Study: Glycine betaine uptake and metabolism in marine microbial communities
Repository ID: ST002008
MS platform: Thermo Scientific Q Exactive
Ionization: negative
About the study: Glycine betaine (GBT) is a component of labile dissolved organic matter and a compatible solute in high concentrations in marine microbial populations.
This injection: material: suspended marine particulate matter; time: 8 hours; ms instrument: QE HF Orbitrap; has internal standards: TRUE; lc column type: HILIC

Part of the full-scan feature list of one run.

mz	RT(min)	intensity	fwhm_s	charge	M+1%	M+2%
120.0556	5.92	4.3e5	4	-	-	-
60.9803	5.93	3.0e5	11	-	-	-
92.0494	5.97	9.6e4	7	-	-	-
145.0511	5.98	6.3e5	6	-	-	-
111.0553	5.98	2.9e5	6	-	-	-
111.0189	5.98	2.3e5	20	-	-	-
138.0663	5.98	1.9e5	16	-	-	-
114.0185	5.98	1.7e5	5	-	-	-
166.9567	5.98	9.6e4	4	-	-	-
140.9853	6.07	2.1e5	23	-	-	-
560.8767	6.09	1.3e5	15	-	-	-
114.9351	6.10	5.8e5	24	-	-	-
129.0547	6.10	9.1e4	11	-	-	-
60.8696	6.12	5.9e5	21	-	-	-
60.9566	6.12	3.4e5	50	-	-	-
131.0703	6.12	1.1e5	8	-	-	-
95.9830	6.12	9.6e4	4	-	-	-
128.0343	6.12	6.7e4	7	-	-	-
164.0345	6.13	1.8e5	79	-	-	-
72.0079	6.15	9.9e4	9	-	-	-
114.9351	6.16	6.2e5	7	-	-	-
208.0611	6.16	1.6e5	10	-	-	-
112.9845	6.16	1.3e5	50	-	-	-
336.3275	6.16	1.1e5	12	-	-	-
175.0615	6.16	8.5e4	8	-	-	-
146.0238	6.16	8.5e4	16	-	-	-
112.9981	6.19	9.6e4	17	-	-	-
285.0163	6.21	1.9e5	35	-	-	-
115.0390	6.21	1.4e5	57	-	-	-
311.1692	6.21	1.1e5	17	-	-	-
61.0055	6.24	1.8e5	9	-	-	-
125.8990	6.25	7.5e4	9	-	-	-
139.0583	6.27	5.8e5	18	-	-	-
114.9351	6.27	5.2e5	4	-	-	-
61.9981	6.27	2.0e5	16	-	-	-
219.0440	6.29	2.5e5	18	-	-	-
90.0266	6.30	1.8e5	56	-	-	-
115.0025	6.30	9.0e4	7	-	-	-
121.0509	6.32	5.6e5	5	-	-	-
123.0554	6.32	5.6e5	5	-	-	-
68.0130	6.32	5.6e5	6	-	-	-
120.0556	6.32	5.5e5	4	-	-	-
136.0507	6.32	5.5e5	6	-	-	-
105.0447	6.32	5.2e5	5	-	-	-
134.0351	6.32	5.1e5	5	-	-	-
81.0446	6.32	4.7e5	4	-	-	-
163.0617	6.32	4.5e5	5	-	-	-
138.0663	6.32	4.3e5	5	-	-	-
110.0349	6.32	4.3e5	6	-	-	-
147.0666	6.32	4.2e5	7	-	-	-
150.0664	6.32	4.2e5	5	-	-	-
124.0506	6.32	4.1e5	8	-	-	-
130.0401	6.32	4.1e5	6	-	-	-
118.0400	6.32	4.0e5	7	-	-	-
131.0353	6.32	3.9e5	8	-	-	-
186.0779	6.32	3.9e5	9	-	-	-
133.0510	6.32	3.9e5	7	-	-	-
86.0236	6.32	3.5e5	8	-	-	-
95.0240	6.32	3.0e5	5	-	-	-
99.0188	6.32	2.9e5	7	-	-	-
189.0777	6.32	2.0e5	10	-	-	-
114.0185	6.32	1.9e5	31	-	-	-
213.0882	6.32	1.8e5	6	-	-	-
60.9733	6.33	1.1e5	7	-	-	-
114.9351	6.36	5.8e5	5	-	-	-
115.0754	6.36	3.7e5	216	-	-	-
114.9352	6.41	5.7e5	14	-	-	-
107.0371	6.41	1.0e5	6	-	-	-
61.0360	6.42	3.4e5	14	-	-	-
61.0270	6.44	3.1e5	18	-	-	-
76.9688	6.44	1.6e5	91	-	-	-
61.0046	6.46	2.0e5	26	-	-	-
129.0548	6.46	1.0e5	5	-	-	-
60.9740	6.49	1.4e5	16	-	-	-
239.1400	6.50	1.4e5	109	-	-	-
154.0866	6.50	1.3e5	60	-	-	-
120.0557	6.53	6.3e5	4	-	-	-
163.0617	6.53	6.3e5	4	-	-	-
159.0668	6.53	5.8e5	7	-	-	-
171.0668	6.53	5.8e5	6	-	-	-
123.0553	6.53	5.6e5	3	-	-	-
186.0780	6.53	5.5e5	5	-	-	-
133.0510	6.53	5.2e5	5	-	-	-
150.0664	6.53	4.2e5	6	-	-	-
65.9972	6.53	4.0e5	6	-	-	-
177.0769	6.53	4.0e5	5	-	-	-
157.0512	6.53	3.8e5	11	-	-	-
162.0665	6.53	3.3e5	5	-	-	-
112.9845	6.53	1.2e5	14	-	-	-
60.9667	6.55	3.1e5	6	-	-	-
336.3276	6.56	9.7e4	6	-	-	-
213.0736	6.58	1.7e5	12	-	-	-
100.0393	6.58	8.8e4	8	-	-	-
60.8695	6.61	6.3e5	12	-	-	-
60.9787	6.62	2.1e5	33	-	-	-
114.9351	6.66	5.0e5	6	-	-	-
96.0080	6.66	1.4e5	37	-	-	-
91.0289	6.69	3.3e5	5	-	-	-
60.9669	6.70	2.5e5	18	-	-	-
60.9474	6.72	3.5e5	44	-	-	-
